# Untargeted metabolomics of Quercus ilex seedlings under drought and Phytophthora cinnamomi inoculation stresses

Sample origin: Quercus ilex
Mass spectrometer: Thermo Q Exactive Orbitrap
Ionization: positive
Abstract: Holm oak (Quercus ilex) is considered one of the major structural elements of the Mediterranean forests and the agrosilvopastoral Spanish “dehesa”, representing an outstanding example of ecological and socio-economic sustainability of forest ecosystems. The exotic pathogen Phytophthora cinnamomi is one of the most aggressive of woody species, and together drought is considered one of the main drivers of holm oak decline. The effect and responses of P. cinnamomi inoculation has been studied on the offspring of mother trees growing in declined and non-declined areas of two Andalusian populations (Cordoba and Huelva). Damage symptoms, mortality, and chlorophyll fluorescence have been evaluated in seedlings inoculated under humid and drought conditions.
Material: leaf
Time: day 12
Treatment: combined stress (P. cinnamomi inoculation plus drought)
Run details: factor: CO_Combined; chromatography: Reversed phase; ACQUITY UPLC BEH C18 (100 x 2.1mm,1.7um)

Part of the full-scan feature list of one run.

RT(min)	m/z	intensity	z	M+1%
10.72	392.1941	1.7e6	-	-
10.72	441.8876	1.0e7	2	48
10.72	647.5019	7.6e6	1	37
10.72	313.3201	6.6e6	1	16
10.72	350.2530	5.5e6	1	25
10.72	247.2416	5.0e6	1	20
10.72	327.3357	4.8e6	1	22
10.72	341.3523	3.9e6	1	32
10.72	70.5684	3.6e6	-	-
10.72	325.3212	3.5e6	1	25
10.72	306.7853	3.1e6	-	-
10.72	284.5345	2.4e6	-	-
10.72	482.3817	2.1e6	-	-
10.72	73.2394	2.1e6	-	-
10.72	301.7656	2.0e6	-	-
10.72	361.2339	1.7e6	-	-
10.72	280.0482	1.7e6	-	-
10.72	370.2240	1.7e6	-	-
10.72	424.2181	1.6e6	-	-
10.72	928.7735	1.5e6	-	-
10.72	288.2866	1.4e6	-	-
10.72	338.1988	1.4e6	-	-
10.73	434.2180	5.1e6	1	22
10.73	440.2350	4.9e6	1	22
10.73	382.2789	4.3e6	1	28
10.73	76.0639	4.0e6	-	-
10.73	582.5232	3.5e6	2	53
10.73	382.2025	3.4e6	1	17
10.73	502.2051	2.8e6	1	19
10.73	723.1588	1.6e6	2	128
10.73	226.2158	1.5e6	-	-
10.73	631.5245	1.3e6	-	-
10.73	184.1691	1.3e6	-	-
10.73	390.1974	2.4e6	-	-
10.73	356.2792	1.2e6	-	-
10.74	418.2019	2.2e6	-	-
10.75	485.3593	3.1e6	1	36
10.76	379.2811	4.5e6	1	25
10.76	495.3796	1.9e6	1	33
10.76	415.2358	1.4e6	-	-
10.76	634.5370	1.4e6	1	45
10.76	573.5319	2.7e6	1	38
10.77	354.2307	1.4e6	-	-
10.77	496.2940	1.8e6	1	26
10.77	149.0181	1.3e6	-	-
10.77	116.9900	1.2e6	-	-
10.79	319.1938	1.9e6	1	20
10.79	325.2109	1.3e6	-	-
10.81	545.4012	1.2e6	1	32
10.82	501.3750	1.7e6	1	24
10.82	308.2942	4.0e6	1	24
10.82	325.2707	3.9e6	1	22
10.82	413.3228	3.0e6	1	23
10.82	457.3490	2.0e6	1	30
10.82	533.2842	2.0e6	1	25
10.83	369.2968	3.8e6	1	24
10.83	292.2605	4.3e6	-	-
10.83	270.2786	2.6e6	1	19
10.83	116.9816	1.2e6	-	-
10.84	408.3076	5.1e6	1	24
10.84	228.1954	1.7e6	-	-
10.84	365.3019	1.3e6	1	23
10.85	483.3802	2.1e6	1	29
10.86	367.2811	1.4e6	-	-
10.88	116.9822	1.3e6	-	-
10.89	318.2762	1.1e7	1	19
10.89	296.2943	3.7e6	1	21
10.89	466.5336	1.8e6	1	41
10.89	305.2446	1.4e6	-	-
10.89	323.2551	2.5e6	1	19
10.90	495.3797	1.7e6	1	32
10.91	408.3076	8.9e6	1	24
10.91	228.1954	3.0e6	1	17
10.91	250.1772	1.6e6	-	-
10.91	424.2816	1.3e6	1	24
10.92	116.9814	1.2e6	-	-
10.92	367.2810	1.5e6	1	19
10.94	306.2761	2.3e6	1	17
10.94	411.3613	1.6e6	1	32
10.94	284.2942	1.5e6	1	23
10.95	349.2705	2.1e6	1	20
10.95	335.2913	1.4e6	-	-
10.96	327.2200	4.6e6	1	20
10.96	341.1993	3.5e6	1	16
10.96	625.5866	2.9e6	1	51
10.96	525.3749	1.9e6	1	29
10.96	373.2256	1.6e6	-	-
10.96	295.1937	1.5e6	-	-
10.97	437.3228	4.3e6	1	28
10.97	481.3489	2.9e6	1	28
10.97	350.3022	2.7e6	1	26
10.97	393.2967	1.9e6	1	31
10.98	645.5527	1.3e6	1	50
10.99	467.2429	4.7e6	1	29
10.99	116.9820	1.2e6	-	-
10.99	284.2942	6.9e6	1	19
11.02	367.2148	2.0e6	1	18
11.02	353.2355	1.7e6	-	-
11.02	321.2095	1.5e6	-	-
11.02	463.3536	1.3e6	1	35
11.02	494.5649	1.1e7	1	40
11.03	391.2835	1.2e7	1	26
11.03	310.3098	5.1e6	1	22
11.03	429.2392	4.6e6	1	27
11.03	450.3569	2.7e6	1	30
11.03	803.5416	1.7e6	1	52
11.04	149.0229	3.4e6	1	9
11.04	149.0181	1.4e6	-	-
11.05	371.3147	2.2e6	1	26
11.05	149.0056	1.5e6	-	-
11.07	381.2967	7.0e6	1	21
11.08	508.5805	1.6e6	1	38
11.08	116.9899	1.1e6	-	-
11.11	481.2832	2.7e6	1	35
11.12	187.0573	7.3e6	1	9
11.12	116.9816	1.2e6	-	-
11.17	679.5471	5.3e6	1	47
11.20	536.6117	1.8e6	1	47
11.27	355.2514	2.1e6	1	20
11.27	369.2306	1.5e6	1	19
11.28	457.2705	2.2e6	1	34
11.30	419.3146	3.5e6	1	31
11.30	116.9900	1.2e6	-	-
11.31	203.0522	1.2e7	1	7
11.31	116.9822	1.3e6	-	-
11.32	338.3410	7.7e6	1	25
11.32	376.2968	1.7e6	1	24
11.34	215.0521	4.4e6	-	-
11.36	455.3121	2.8e6	1	34
11.37	116.9814	1.4e6	-	-
11.40	116.9815	1.3e6	-	-
11.44	116.9822	1.7e6	-	-
11.45	116.9899	1.2e6	-	-
11.50	449.3595	1.3e6	1	26
11.51	149.0181	1.5e6	-	-
11.51	116.9899	1.3e6	-	-
11.52	603.5423	2.1e6	1	36
11.54	469.3279	1.1e7	1	28
11.55	447.3447	1.6e6	1	31
11.55	149.0177	1.5e6	-	-
11.55	116.9899	1.3e6	-	-
11.57	116.9815	1.6e6	-	-
11.58	362.3385	1.5e6	1	25
11.60	116.9818	1.5e6	-	-
11.60	441.3329	2.9e6	1	32
11.63	116.9900	1.3e6	-	-
11.63	116.9816	1.4e6	-	-
11.66	116.9815	1.6e6	-	-
11.67	116.9822	1.4e6	-	-
11.68	116.9900	1.3e6	-	-
11.71	149.0056	1.7e6	-	-
11.71	116.9816	1.9e6	-	-
11.73	116.9900	1.4e6	-	-
11.74	376.3542	1.3e6	-	-
11.76	116.9819	1.7e6	-	-
11.79	631.5735	8.5e6	1	45
11.79	116.9900	1.4e6	-	-
11.82	430.9129	1.8e6	-	-
11.84	409.3093	1.2e6	1	34
11.85	185.0417	2.8e6	-	-
11.86	116.9815	1.7e6	-	-
11.87	149.0181	1.7e6	-	-
11.92	211.1300	1.5e6	-	-
11.95	116.9820	1.8e6	-	-
11.96	149.0179	1.6e6	-	-
11.99	116.9899	1.3e6	-	-
12.03	961.8021	5.0e6	1	67
12.03	149.0059	1.8e6	-	-
12.03	201.1002	1.2e6	-	-
12.04	569.3801	5.8e6	1	35
12.04	304.2993	5.1e6	1	22
12.06	492.4402	3.5e6	1	31
12.06	559.3659	1.2e6	-	-
12.06	513.3696	1.1e7	1	35
12.06	685.4344	8.6e6	1	47
12.06	722.5261	2.7e6	1	47
12.06	663.4521	2.0e6	1	48
12.06	701.4082	1.5e6	1	44
12.07	116.9899	1.5e6	-	-
12.09	116.9814	1.8e6	-	-
12.10	929.8240	2.7e6	1	70
12.13	116.9901	1.3e6	-	-
12.15	288.9216	7.1e6	-	-
12.16	116.9817	1.6e6	-	-
12.17	116.9899	1.4e6	-	-
12.17	149.0180	1.8e6	-	-
12.20	116.9822	1.7e6	-	-
12.20	424.8959	2.4e6	-	-
12.23	149.0059	1.9e6	-	-
12.25	149.0181	1.7e6	-	-
12.25	116.9900	1.4e6	-	-
12.29	116.9821	1.6e6	-	-
12.30	163.0127	2.5e6	-	-
12.33	149.0067	1.7e6	-	-
12.36	116.9814	1.7e6	-	-
12.36	492.8833	1.4e6	-	-
12.38	116.9821	1.9e6	-	-
12.38	149.0069	1.8e6	-	-
12.39	116.1431	2.4e6	-	-
12.40	88.1118	7.0e6	-	-
12.41	236.0711	2.8e6	-	-
12.41	149.0181	1.7e6	-	-
12.45	149.0068	1.9e6	-	-
12.47	149.0182	1.9e6	-	-
12.47	116.9898	1.4e6	-	-
12.48	116.9822	1.8e6	-	-
12.51	116.9815	1.7e6	-	-
12.51	201.0998	1.3e6	-	-
12.55	149.0181	1.8e6	-	-
12.55	116.9900	1.6e6	-	-
12.55	116.9822	1.7e6	-	-
12.56	122.0961	2.9e6	-	-
12.58	102.1275	9.6e6	-	-
12.59	204.9567	1.2e6	-	-
12.60	197.0781	1.6e6	-	-
12.60	356.9087	3.3e6	-	-
12.61	149.0059	1.9e6	-	-
12.61	116.9815	1.7e6	-	-
12.62	116.9901	1.3e6	-	-
12.66	116.9899	1.4e6	-	-
12.66	184.9730	5.8e6	-	-
12.66	362.9256	2.6e6	-	-
12.66	149.0180	1.7e6	-	-
12.67	88.0755	1.4e6	-	-
12.69	548.5028	9.4e6	1	38
12.69	294.9384	4.7e6	-	-
12.69	475.4136	2.5e6	1	30
12.69	576.5341	1.5e6	-	-
12.69	615.4285	1.3e6	1	36
12.69	220.9341	8.9e6	1	5
12.69	362.8745	1.7e6	-	-
12.69	368.8915	1.2e6	-	-
12.70	590.5495	1.4e6	-	-
12.70	142.0347	1.1e7	-	-
12.70	166.0611	3.6e6	1	14
12.70	571.4351	2.1e6	1	41
12.70	294.8875	1.8e6	-	-
12.70	149.0180	1.7e6	-	-
12.70	278.9225	1.3e6	-	-
12.71	158.1536	2.0e6	-	-
12.71	151.0448	5.1e6	-	-
12.72	167.0580	4.4e6	-	-
12.72	173.0781	5.6e6	-	-
12.72	168.9954	1.9e6	-	-
12.74	116.9900	1.4e6	-	-
12.74	143.0355	1.5e6	-	-
12.75	130.1588	2.3e6	-	-
12.76	152.9468	6.3e6	-	-
12.76	137.0656	3.4e6	-	-
12.76	232.9170	2.5e6	-	-
12.76	151.0812	2.5e6	1	12
12.76	149.0069	2.2e6	-	-
12.76	116.9816	1.9e6	-	-
12.76	149.0063	1.8e6	-	-
12.77	174.0608	1.7e6	-	-
12.77	430.8619	1.2e6	-	-
12.78	116.9816	1.8e6	-	-
12.78	217.1041	1.4e6	-	-
12.78	201.1173	1.2e6	-	-
12.79	161.0292	4.2e6	-	-
12.81	129.0519	7.6e6	1	5
12.81	119.0187	3.6e6	-	-
12.82	551.4425	2.0e6	1	41
12.83	300.9043	2.2e6	-	-
12.83	129.0299	1.8e6	-	-
12.84	269.0967	1.5e6	-	-
12.84	281.0476	2.3e6	-	-
12.85	116.9819	1.7e6	-	-
12.85	201.1017	1.2e6	-	-
12.85	110.0085	1.3e6	-	-
12.87	202.1798	3.8e6	-	-
12.89	171.0988	1.7e6	-	-
12.90	120.9659	6.1e6	-	-
12.90	116.9900	1.7e6	-	-
12.90	201.1192	1.4e6	-	-
12.92	262.9065	2.1e6	-	-
12.92	199.1302	1.8e6	-	-
12.93	226.9000	1.7e6	-	-
12.93	340.8927	1.5e6	-	-
12.93	183.0988	5.0e6	-	-
12.93	157.0832	3.6e6	-	-
12.93	141.0883	1.7e6	-	-
12.94	185.1144	8.2e6	-	-
12.95	116.9816	1.9e6	-	-
12.95	116.9900	1.7e6	-	-
12.96	149.0168	1.4e6	-	-
12.96	119.0551	4.6e6	-	-
12.97	134.0376	4.9e6	-	-
12.97	149.0181	1.9e6	-	-
12.98	139.0727	4.8e6	-	-
12.98	236.9443	4.3e6	-	-
12.98	204.9182	3.2e6	-	-
12.98	102.0089	2.2e6	-	-
12.99	135.0383	1.8e6	-	-
13.01	144.0323	1.9e6	-	-
13.01	105.0395	5.1e6	-	-
13.01	116.9897	2.1e6	-	-
13.01	185.0056	2.1e6	-	-
13.02	116.9815	2.7e6	-	-
13.02	350.8921	1.8e6	-	-
13.02	418.8790	1.3e6	-	-
13.02	282.9045	2.8e6	-	-
13.02	149.0180	2.7e6	-	-
13.03	314.9307	1.2e6	-	-
13.04	252.9602	2.1e6	-	-
13.04	171.0331	3.6e6	-	-
13.05	108.0805	2.3e6	-	-
13.05	174.0283	2.5e6	-	-
13.06	130.9650	1.8e6	-	-
13.06	116.1068	1.7e6	-	-
13.06	330.9407	1.3e6	-	-
13.07	246.9433	6.9e6	-	-
13.07	162.9912	6.7e6	-	-
13.07	278.9696	3.1e6	-	-
13.07	216.9790	4.6e6	-	-
13.07	151.0160	4.4e6	-	-
13.07	195.0174	1.9e6	-	-
13.07	246.9886	1.7e6	-	-
13.07	208.0111	1.4e6	-	-
13.07	182.0286	1.3e6	-	-
13.08	214.9171	2.8e6	-	-
13.08	235.0848	2.8e6	-	-
13.08	191.0223	2.7e6	-	-
13.08	143.9965	2.7e6	-	-
13.08	351.0986	1.8e6	-	-
13.08	88.9523	1.7e6	-	-
13.09	263.0797	3.5e6	1	12
13.09	298.9147	3.0e6	-	-
13.09	338.2317	1.5e6	-	-
13.09	152.0080	1.5e6	-	-
13.09	176.0225	1.4e6	-	-
13.09	249.0642	1.2e6	-	-
13.09	167.0224	1.2e7	-	-
13.09	163.0273	2.8e6	-	-
13.09	199.0108	2.3e6	-	-
13.09	363.1106	1.2e6	-	-
13.09	118.9634	1.2e6	-	-
13.10	88.9907	6.1e6	-	-
13.10	141.9583	6.0e6	-	-
13.10	223.0485	1.2e6	-	-
13.10	172.0322	3.0e6	-	-
13.11	121.0169	8.4e6	-	-
13.11	151.0078	3.5e6	-	-
13.11	205.9874	2.6e6	-	-
13.11	123.9824	1.8e6	-	-
13.11	209.0329	1.6e6	-	-
13.11	228.9780	1.5e6	-	-
13.11	214.9986	1.4e6	-	-
13.11	346.9569	1.2e6	-	-
13.11	102.9700	6.8e6	-	-
13.11	233.0093	6.7e6	-	-
13.11	190.0383	2.2e6	-	-
13.11	302.9361	2.0e6	-	-
13.11	159.0155	1.8e6	-	-
13.11	304.9323	1.7e6	-	-
13.12	177.9803	8.3e6	-	-
13.12	129.9795	8.0e6	-	-
13.12	162.9913	6.0e6	-	-
13.12	143.9587	5.2e6	-	-
13.12	214.9624	4.7e6	-	-
13.12	115.0752	4.4e6	-	-
13.12	203.0587	3.6e6	-	-
13.12	131.9749	2.9e6	-	-
13.12	272.9057	2.6e6	1	19
13.12	217.0831	2.3e6	-	-
13.12	136.9307	2.1e6	-	-
13.12	127.9638	1.8e6	-	-
13.12	217.0379	1.6e6	-	-
13.12	217.0743	1.5e6	-	-
13.12	353.2446	1.4e6	-	-
13.12	177.9572	1.4e6	-	-
13.12	249.1005	1.3e6	-	-
13.12	186.9807	1.3e6	-	-
13.12	70.9802	9.6e6	-	-
13.12	130.9873	5.8e6	-	-
13.12	155.0290	5.1e6	-	-
13.12	270.9098	4.2e6	-	-
13.12	186.9675	3.8e6	-	-
13.12	184.9851	3.3e6	-	-
13.12	116.9900	2.9e6	-	-
13.12	131.0013	1.9e6	-	-
13.12	136.9538	1.5e6	-	-
13.12	179.9778	1.4e6	-	-
13.13	149.0070	3.3e6	-	-
13.13	157.0017	1.6e6	-	-
13.13	168.9799	7.1e6	-	-
13.13	122.9746	4.5e6	-	-
13.13	132.9827	2.5e6	-	-
13.13	162.0053	2.1e6	-	-
13.13	218.9938	2.0e6	-	-
13.13	322.8812	1.6e6	-	-
13.13	324.8774	1.2e6	-	-
13.13	186.0068	1.2e6	-	-
13.14	121.9870	4.6e6	-	-
13.14	141.0499	4.1e6	-	-
13.14	250.9918	4.1e6	-	-
13.14	209.9835	3.6e6	-	-
13.14	317.1145	5.6e6	1	19
13.14	127.0343	2.3e6	-	-
13.14	313.1427	1.2e6	-	-
